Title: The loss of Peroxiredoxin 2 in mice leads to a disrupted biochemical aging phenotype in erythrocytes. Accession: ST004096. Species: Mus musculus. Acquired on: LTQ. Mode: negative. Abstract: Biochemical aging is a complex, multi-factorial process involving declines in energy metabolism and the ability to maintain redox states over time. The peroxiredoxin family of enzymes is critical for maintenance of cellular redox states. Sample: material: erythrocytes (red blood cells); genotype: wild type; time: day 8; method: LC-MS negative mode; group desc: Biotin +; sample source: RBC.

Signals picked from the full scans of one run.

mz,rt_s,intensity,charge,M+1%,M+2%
99.2,302,1.6e4,1,14,-
257.2,303,1.4e4,1,25,-
407.3,303,2.4e4,1,28,-
211.1,304,1.7e4,-,-,-
271.2,304,4.6e4,1,18,-
279.2,304,2.5e4,1,19,-
291.9,304,2.2e4,-,-,-
339.2,305,6.0e4,1,24,-
330.7,306,2.4e4,-,-,-
377.8,307,2.7e4,-,-,-
206.3,307,1.4e4,-,-,-
341.2,307,3.5e4,1,29,-
335.1,307,1.4e4,1,25,-
277.2,307,2.4e5,1,17,-
338.8,307,1.0e5,1,19,-
338.1,307,2.7e4,-,-,-
185.2,307,2.7e4,-,-,-
149.2,308,3.3e4,-,-,-
353.3,308,1.8e4,-,-,-
310.8,308,2.1e5,1,15,-
249.2,308,2.0e5,1,16,4
194.1,308,2.7e4,-,-,-
742.2,309,3.0e4,1,46,16
370.7,309,1.4e4,-,-,-
362.8,310,1.7e4,-,-,-
367.2,310,5.3e4,1,23,-
726.2,310,1.8e4,1,43,-
266.4,310,1.6e4,-,-,-
290.2,311,2.1e4,-,-,-
463.7,312,2.9e4,1,23,-
402.2,312,2.4e4,-,-,-
241.2,312,1.5e4,-,-,-
222.4,313,3.2e4,1,21,8
381.3,313,2.4e5,1,22,-
199.2,313,3.8e5,1,13,-
367.2,314,1.9e4,-,-,-
646.1,314,1.7e5,1,42,-
632.1,314,3.2e4,-,-,-
322.5,314,2.7e4,-,-,-
315.4,314,1.7e4,-,-,-
